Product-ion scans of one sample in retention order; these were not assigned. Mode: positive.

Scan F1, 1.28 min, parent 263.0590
• 132.957 : 8
• 147.010 : 11
• 150.968 : 6
• 165.021 : 5
• 181.016 : 6
• 190.874 : 8
• 191.037 : 16
• 198.898 : 11
• 208.884 : 13
• 209.042 : 7
• 215.901 : 7
• 224.900 : 15
• 226.894 : 29
• 235.064 : 100
• 236.066 : 5
• 254.888 : 12
• 256.888 : 8
• 261.138 : 7

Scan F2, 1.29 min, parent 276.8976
• 116.969 : 14
• 177.864 : 23
• 178.901 : 14
• 180.888 : 14
• 189.894 : 12
• 197.895 : 18
• 209.894 : 20
• 213.886 : 15
• 215.899 : 38
• 223.865 : 13
• 225.899 : 23
• 232.999 : 17
• 233.918 : 13
• 241.876 : 14
• 243.902 : 20
• 249.915 : 13
• 253.880 : 100
• 254.887 : 15

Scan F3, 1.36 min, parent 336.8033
• 118.943 : 24
• 139.989 : 25
• 198.897 : 21
• 208.881 : 33
• 214.888 : 23
• 220.885 : 19
• 226.893 : 57
• 248.855 : 17
• 266.854 : 17
• 274.867 : 21
• 287.827 : 17
• 288.881 : 62
• 290.879 : 100
• 291.877 : 46
• 292.878 : 19
• 324.828 : 24
• 326.819 : 24
• 336.800 : 22

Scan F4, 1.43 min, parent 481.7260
• 97.969 : 25
• 180.889 : 30
• 208.886 : 24
• 226.893 : 100
• 233.799 : 24
• 246.808 : 27
• 251.813 : 23
• 269.821 : 28
• 282.878 : 27
• 286.808 : 27
• 287.831 : 73
• 298.822 : 32
• 326.819 : 35
• 355.715 : 23
• 375.756 : 24
• 451.733 : 35
• 453.729 : 27
• 471.738 : 27

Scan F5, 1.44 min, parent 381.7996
• 185.009 : 30
• 190.874 : 34
• 208.884 : 29
• 226.891 : 100
• 266.821 : 30
• 276.862 : 37
• 282.884 : 31
• 291.822 : 29
• 316.827 : 31
• 335.170 : 26
• 336.176 : 33
• 343.342 : 28
• 348.855 : 27
• 354.810 : 36
• 355.821 : 35
• 356.196 : 35
• 356.808 : 26
• 375.212 : 28

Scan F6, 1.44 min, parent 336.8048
• 136.953 : 19
• 197.892 : 20
• 198.897 : 22
• 200.866 : 20
• 210.873 : 18
• 226.894 : 32
• 248.848 : 17
• 248.881 : 20
• 251.851 : 22
• 252.856 : 17
• 254.886 : 26
• 262.888 : 20
• 272.868 : 17
• 288.885 : 23
• 289.883 : 17
• 290.879 : 100
• 292.886 : 16
• 326.813 : 24

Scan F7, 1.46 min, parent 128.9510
• 86.940 : 16
• 88.951 : 8
• 103.955 : 16
• 104.953 : 11
• 105.015 : 4
• 108.956 : 8
• 114.956 : 9
• 114.973 : 41
• 115.965 : 9
• 116.972 : 60
• 117.978 : 100
• 118.967 : 35
• 124.960 : 12
• 126.968 : 8
• 128.952 : 36

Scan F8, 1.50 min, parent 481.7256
• 180.889 : 42
• 215.788 : 26
• 226.892 : 38
• 246.802 : 35
• 251.806 : 26
• 281.818 : 44
• 284.888 : 30
• 285.812 : 49
• 287.832 : 72
• 297.812 : 24
• 334.815 : 31
• 336.803 : 30
• 381.745 : 33
• 391.725 : 33
• 393.767 : 24
• 414.790 : 28
• 451.734 : 28
• 453.733 : 100

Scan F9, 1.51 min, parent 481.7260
• 180.888 : 22
• 201.811 : 30
• 201.868 : 21
• 215.791 : 28
• 226.890 : 26
• 246.808 : 31
• 250.826 : 23
• 254.886 : 21
• 281.815 : 23
• 282.883 : 50
• 287.837 : 23
• 326.819 : 58
• 336.743 : 22
• 336.803 : 34
• 354.814 : 27
• 393.767 : 32
• 453.731 : 100
• 471.744 : 26

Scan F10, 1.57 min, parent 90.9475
• 77.996 : 5
• 87.005 : 78
• 88.004 : 34
• 90.948 : 100

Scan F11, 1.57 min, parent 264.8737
• 132.959 : 10
• 147.010 : 13
• 164.893 : 10
• 179.879 : 9
• 180.888 : 14
• 190.873 : 22
• 191.038 : 9
• 198.900 : 17
• 208.882 : 11
• 213.908 : 10
• 215.901 : 20
• 217.053 : 12
• 226.892 : 81
• 235.063 : 100
• 236.066 : 34
• 236.883 : 11
• 238.897 : 10
• 254.889 : 41

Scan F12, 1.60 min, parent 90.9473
• 74.938 : 16
• 87.004 : 100
• 87.061 : 15
• 88.004 : 56
• 88.024 : 17
• 90.950 : 73

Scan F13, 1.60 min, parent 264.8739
• 128.873 : 12
• 162.884 : 9
• 180.887 : 12
• 181.004 : 9
• 190.876 : 18
• 191.038 : 14
• 197.890 : 9
• 198.899 : 29
• 208.884 : 25
• 214.892 : 9
• 215.901 : 29
• 226.895 : 100
• 235.064 : 70
• 236.063 : 19
• 238.896 : 12
• 254.887 : 78
• 263.057 : 12
• 264.872 : 11

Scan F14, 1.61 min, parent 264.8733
• 131.973 : 10
• 132.958 : 12
• 134.978 : 10
• 177.864 : 13
• 180.889 : 16
• 191.037 : 16
• 196.882 : 9
• 198.901 : 19
• 208.887 : 33
• 215.903 : 29
• 219.878 : 10
• 226.894 : 100
• 235.064 : 65
• 236.061 : 11
• 236.881 : 16
• 237.888 : 12
• 254.889 : 25
• 264.873 : 16

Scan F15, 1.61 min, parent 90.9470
• 87.003 : 80
• 88.004 : 100
• 90.947 : 59

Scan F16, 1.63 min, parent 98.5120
• 74.953 : 4
• 86.006 : 14
• 87.005 : 78
• 87.047 : 6
• 94.994 : 3
• 95.013 : 11
• 96.009 : 100
• 97.011 : 4

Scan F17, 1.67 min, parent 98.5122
• 74.952 : 7
• 77.996 : 4
• 87.005 : 88
• 87.073 : 3
• 88.006 : 8
• 90.947 : 30
• 95.012 : 14
• 96.008 : 100

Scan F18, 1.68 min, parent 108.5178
• 76.999 : 17
• 85.940 : 18
• 86.007 : 66
• 86.090 : 16
• 87.004 : 62
• 95.013 : 15
• 96.011 : 100
• 99.015 : 17
• 99.944 : 11
• 103.953 : 14
• 104.903 : 5
• 106.011 : 12

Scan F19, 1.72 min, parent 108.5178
• 86.007 : 62
• 87.004 : 100
• 88.953 : 20
• 93.051 : 5
• 96.009 : 74
• 98.016 : 11
• 105.016 : 23

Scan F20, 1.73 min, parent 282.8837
• 85.032 : 17
• 116.972 : 37
• 159.970 : 20
• 180.889 : 36
• 190.877 : 23
• 198.901 : 28
• 208.896 : 17
• 215.901 : 19
• 224.902 : 29
• 226.894 : 100
• 236.884 : 26
• 238.896 : 18
• 253.883 : 29
• 254.890 : 23
• 264.868 : 26
• 267.891 : 19
• 280.905 : 33
• 282.882 : 95

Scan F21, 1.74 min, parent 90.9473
• 78.001 : 20
• 87.004 : 100
• 88.007 : 23
• 90.948 : 39

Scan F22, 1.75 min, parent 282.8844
• 180.885 : 10
• 181.897 : 11
• 198.901 : 12
• 209.888 : 10
• 219.872 : 11
• 220.889 : 12
• 224.898 : 15
• 226.896 : 38
• 235.868 : 12
• 238.893 : 10
• 253.882 : 43
• 254.888 : 27
• 255.914 : 11
• 261.930 : 11
• 264.870 : 11
• 278.920 : 11
• 280.891 : 24
• 282.883 : 100

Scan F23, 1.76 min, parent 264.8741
• 136.953 : 10
• 179.886 : 10
• 180.889 : 11
• 190.875 : 23
• 191.044 : 9
• 197.892 : 21
• 198.902 : 20
• 208.885 : 23
• 224.897 : 16
• 226.894 : 100
• 233.913 : 9
• 235.063 : 39
• 238.897 : 12
• 244.898 : 8
• 252.899 : 10
• 254.888 : 20
• 260.892 : 9
• 264.876 : 14

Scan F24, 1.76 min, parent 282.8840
• 89.059 : 10
• 180.888 : 13
• 196.895 : 9
• 198.901 : 12
• 208.890 : 10
• 215.900 : 8
• 220.887 : 9
• 224.898 : 14
• 226.895 : 48
• 230.870 : 10
• 231.885 : 10
• 236.796 : 10
• 246.870 : 9
• 254.885 : 14
• 260.891 : 9
• 264.876 : 23
• 280.890 : 25
• 282.885 : 100

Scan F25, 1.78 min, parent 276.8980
• 113.870 : 15
• 127.862 : 20
• 129.982 : 16
• 179.884 : 28
• 183.009 : 16
• 189.873 : 27
• 195.872 : 18
• 197.889 : 44
• 198.903 : 20
• 215.902 : 76
• 221.890 : 16
• 226.890 : 18
• 237.943 : 15
• 241.882 : 23
• 253.882 : 100
• 260.158 : 14
• 269.900 : 23
• 274.907 : 14

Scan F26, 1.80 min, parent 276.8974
• 111.872 : 15
• 163.015 : 11
• 177.867 : 14
• 179.879 : 12
• 180.891 : 21
• 189.880 : 12
• 197.892 : 20
• 202.876 : 14
• 207.039 : 12
• 213.890 : 26
• 215.901 : 23
• 216.915 : 16
• 231.929 : 13
• 241.887 : 19
• 253.883 : 100
• 254.888 : 20
• 271.889 : 13
• 276.896 : 47

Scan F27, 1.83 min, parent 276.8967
• 111.870 : 21
• 163.886 : 14
• 197.888 : 35
• 198.902 : 19
• 199.898 : 22
• 200.866 : 19
• 203.944 : 14
• 207.034 : 17
• 215.900 : 23
• 226.899 : 16
• 234.149 : 15
• 235.024 : 15
• 241.884 : 30
• 253.881 : 100
• 254.886 : 41
• 270.862 : 18
• 273.887 : 17
• 276.897 : 48

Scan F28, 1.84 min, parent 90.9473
• 74.935 : 17
• 79.004 : 28
• 87.004 : 65
• 87.096 : 7
• 88.004 : 41
• 90.947 : 100

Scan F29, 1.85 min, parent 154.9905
• 90.946 : 7
• 100.941 : 6
• 103.955 : 9
• 108.957 : 7
• 109.959 : 11
• 112.971 : 10
• 113.964 : 100
• 117.978 : 7
• 120.960 : 6
• 121.966 : 6
• 127.979 : 7
• 128.967 : 9
• 131.974 : 24
• 132.977 : 7
• 140.953 : 7
• 141.959 : 8
• 144.982 : 7
• 150.969 : 8

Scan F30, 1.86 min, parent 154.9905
• 74.938 : 10
• 85.944 : 9
• 90.948 : 17
• 103.955 : 11
• 109.956 : 9
• 109.988 : 11
• 111.934 : 11
• 113.085 : 16
• 113.964 : 96
• 119.945 : 14
• 124.953 : 10
• 126.974 : 11
• 131.975 : 100
• 133.972 : 10
• 140.954 : 18
• 143.974 : 24
• 148.972 : 16
• 149.961 : 26

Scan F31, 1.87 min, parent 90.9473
• 87.005 : 100
• 88.001 : 32
• 88.047 : 21
• 90.947 : 49

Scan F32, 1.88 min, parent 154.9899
• 85.948 : 7
• 90.949 : 4
• 91.949 : 7
• 105.955 : 10
• 108.957 : 8
• 109.957 : 7
• 113.965 : 18
• 120.957 : 8
• 126.953 : 4
• 131.973 : 100
• 140.952 : 13
• 141.167 : 7
• 144.948 : 7
• 144.983 : 5
• 149.979 : 13
• 150.957 : 4

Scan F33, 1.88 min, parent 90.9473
• 75.997 : 22
• 87.003 : 42
• 88.003 : 45
• 90.949 : 100

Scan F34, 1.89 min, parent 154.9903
• 88.968 : 13
• 90.946 : 29
• 93.970 : 16
• 101.942 : 16
• 102.945 : 13
• 109.960 : 16
• 111.936 : 18
• 113.963 : 100
• 116.952 : 10
• 121.094 : 9
• 121.967 : 15
• 128.951 : 9
• 131.974 : 77
• 133.977 : 22
• 140.956 : 19
• 144.983 : 15
• 149.966 : 24
• 150.970 : 22

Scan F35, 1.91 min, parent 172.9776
• 113.940 : 65
• 119.952 : 44
• 120.939 : 45
• 122.014 : 40
• 125.963 : 100
• 128.990 : 28
• 131.930 : 78
• 131.952 : 36
• 141.955 : 34
• 143.974 : 68
• 148.975 : 59
• 149.938 : 52
• 150.021 : 30
• 152.963 : 41
• 154.952 : 28
• 155.972 : 40
• 157.979 : 29
• 158.982 : 34

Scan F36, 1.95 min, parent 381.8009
• 174.993 : 38
• 180.889 : 37
• 190.871 : 39
• 226.894 : 100
• 249.909 : 27
• 252.882 : 29
• 254.891 : 31
• 280.891 : 34
• 282.887 : 92
• 300.819 : 27
• 336.858 : 29
• 347.315 : 45
• 353.180 : 34
• 355.189 : 42
• 356.207 : 31
• 357.201 : 36
• 359.802 : 31
• 375.217 : 56

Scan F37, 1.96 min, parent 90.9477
• 87.004 : 100
• 88.002 : 14
• 89.035 : 5
• 90.949 : 36

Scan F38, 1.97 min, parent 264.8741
• 116.964 : 11
• 161.874 : 11
• 180.889 : 24
• 181.000 : 8
• 190.873 : 29
• 198.901 : 24
• 208.883 : 26
• 214.146 : 8
• 214.892 : 8
• 215.896 : 11
• 216.901 : 9
• 219.907 : 9
• 226.893 : 100
• 235.063 : 65
• 238.898 : 10
• 248.901 : 8
• 254.892 : 35
• 264.875 : 16

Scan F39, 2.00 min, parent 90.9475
• 76.932 : 8
• 79.001 : 30
• 86.984 : 4
• 87.005 : 100
• 87.037 : 17
• 88.005 : 22
• 90.948 : 20

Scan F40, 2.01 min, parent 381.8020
• 144.991 : 27
• 186.868 : 24
• 226.894 : 100
• 228.898 : 23
• 276.876 : 27
• 280.804 : 27
• 282.884 : 23
• 334.804 : 24
• 334.877 : 23
• 335.166 : 35
• 336.806 : 35
• 336.861 : 25
• 338.805 : 22
• 348.855 : 37
• 351.338 : 38
• 354.813 : 30
• 357.200 : 30
• 358.812 : 23

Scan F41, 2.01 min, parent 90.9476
• 78.497 : 13
• 79.675 : 6
• 87.003 : 66
• 87.505 : 100
• 88.005 : 57
• 89.262 : 6
• 90.947 : 36

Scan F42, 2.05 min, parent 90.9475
• 78.044 : 15
• 87.004 : 100
• 88.004 : 45
• 89.005 : 11

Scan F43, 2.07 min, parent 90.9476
• 77.999 : 17
• 87.005 : 86
• 88.006 : 51
• 88.877 : 13
• 90.947 : 100

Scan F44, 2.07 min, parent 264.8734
• 112.879 : 9
• 131.977 : 9
• 162.883 : 10
• 180.889 : 28
• 191.041 : 24
• 198.894 : 12
• 204.871 : 9
• 208.882 : 14
• 213.879 : 10
• 213.908 : 10
• 215.901 : 16
• 226.893 : 90
• 235.061 : 100
• 236.065 : 15
• 237.069 : 14
• 250.910 : 9
• 254.887 : 24
• 258.079 : 9

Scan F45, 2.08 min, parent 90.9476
• 87.003 : 100
• 88.004 : 48
• 89.005 : 16
• 90.950 : 41

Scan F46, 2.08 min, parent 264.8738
• 116.967 : 9
• 118.981 : 9
• 147.014 : 17
• 163.001 : 10
• 173.029 : 10
• 180.889 : 32
• 181.000 : 13
• 191.038 : 20
• 197.893 : 18
• 198.902 : 9
• 208.887 : 38
• 215.900 : 12
• 226.893 : 100
• 235.062 : 66
• 236.064 : 15
• 253.882 : 10
• 254.891 : 28
• 264.872 : 18

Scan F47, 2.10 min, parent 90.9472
• 87.005 : 33
• 87.343 : 8
• 87.483 : 9
• 87.504 : 100
• 87.529 : 10
• 87.617 : 4
• 87.817 : 6
• 88.004 : 27
• 88.376 : 4
• 89.223 : 4
• 89.270 : 4
• 90.947 : 21

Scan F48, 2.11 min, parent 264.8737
• 155.954 : 10
• 159.970 : 10
• 177.985 : 15
• 179.883 : 16
• 190.871 : 28
• 191.036 : 30
• 196.902 : 13
• 197.892 : 23
• 208.884 : 21
• 209.044 : 12
• 214.894 : 21
• 226.894 : 100
• 235.062 : 83
• 236.067 : 26
• 236.884 : 31
• 237.064 : 18
• 238.896 : 12
• 254.892 : 86

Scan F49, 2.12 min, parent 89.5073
• 78.000 : 5
• 86.007 : 11
• 87.004 : 100

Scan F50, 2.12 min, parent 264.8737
• 131.972 : 15
• 180.889 : 17
• 190.870 : 19
• 197.892 : 12
• 198.901 : 13
• 199.871 : 12
• 202.872 : 9
• 207.036 : 9
• 208.886 : 40
• 214.893 : 11
• 226.894 : 100
• 235.065 : 93
• 236.065 : 22
• 237.888 : 10
• 246.868 : 12
• 253.889 : 9
• 254.893 : 60
• 264.871 : 16

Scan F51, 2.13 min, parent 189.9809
• 103.951 : 5
• 105.962 : 6
• 116.972 : 9
• 117.979 : 15
• 120.966 : 8
• 121.968 : 100
• 123.968 : 10
• 131.963 : 6
• 136.960 : 5
• 139.984 : 5
• 144.982 : 19
• 147.946 : 4
• 148.955 : 7
• 165.964 : 7
• 166.964 : 12
• 167.916 : 5
• 167.963 : 9
• 183.975 : 9

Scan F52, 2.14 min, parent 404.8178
• 180.889 : 17
• 208.884 : 31
• 226.897 : 53
• 236.880 : 21
• 246.809 : 27
• 254.884 : 18
• 281.824 : 19
• 290.797 : 26
• 308.814 : 20
• 309.815 : 25
• 314.821 : 34
• 318.799 : 24
• 326.813 : 26
• 334.808 : 41
• 336.803 : 100
• 354.818 : 76
• 356.817 : 21
• 381.804 : 65

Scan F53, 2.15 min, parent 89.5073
• 78.000 : 7
• 86.007 : 20
• 87.004 : 100

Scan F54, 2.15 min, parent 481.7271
• 197.892 : 35
• 198.901 : 32
• 206.890 : 29
• 226.893 : 100
• 251.809 : 35
• 254.889 : 56
• 281.816 : 32
• 282.885 : 48
• 285.820 : 59
• 287.830 : 45
• 324.811 : 31
• 336.806 : 38
• 379.297 : 30
• 409.749 : 33
• 426.749 : 34
• 451.728 : 30
• 453.732 : 36
• 455.750 : 44

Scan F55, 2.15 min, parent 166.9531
• 82.936 : 13
• 84.961 : 83
• 87.041 : 23
• 91.940 : 13
• 113.962 : 14
• 118.960 : 15
• 119.950 : 13
• 120.943 : 41
• 123.972 : 16
• 125.989 : 18
• 126.972 : 21
• 131.981 : 19
• 137.957 : 17
• 138.951 : 100
• 140.980 : 14
• 142.969 : 19
• 143.997 : 14
• 148.975 : 14

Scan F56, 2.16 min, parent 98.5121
• 86.007 : 11
• 87.004 : 67
• 90.947 : 4
• 95.012 : 9
• 96.009 : 100
• 97.010 : 6

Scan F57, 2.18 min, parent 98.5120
• 77.999 : 3
• 86.007 : 8
• 87.004 : 81
• 95.011 : 8
• 96.009 : 100
• 97.010 : 5

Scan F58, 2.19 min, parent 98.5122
• 86.007 : 9
• 87.004 : 85
• 88.004 : 4
• 90.948 : 5
• 95.012 : 14
• 96.009 : 100
• 97.011 : 8

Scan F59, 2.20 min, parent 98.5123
• 86.006 : 7
• 87.004 : 77
• 90.947 : 6
• 95.012 : 7
• 96.009 : 100
• 97.010 : 7

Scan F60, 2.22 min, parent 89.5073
• 77.997 : 4
• 86.006 : 15
• 87.004 : 100

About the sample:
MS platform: maXis
Study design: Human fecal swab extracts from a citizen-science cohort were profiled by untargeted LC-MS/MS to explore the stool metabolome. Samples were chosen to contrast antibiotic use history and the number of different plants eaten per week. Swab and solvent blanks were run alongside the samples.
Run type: blank
Project: AMG 500 09202016
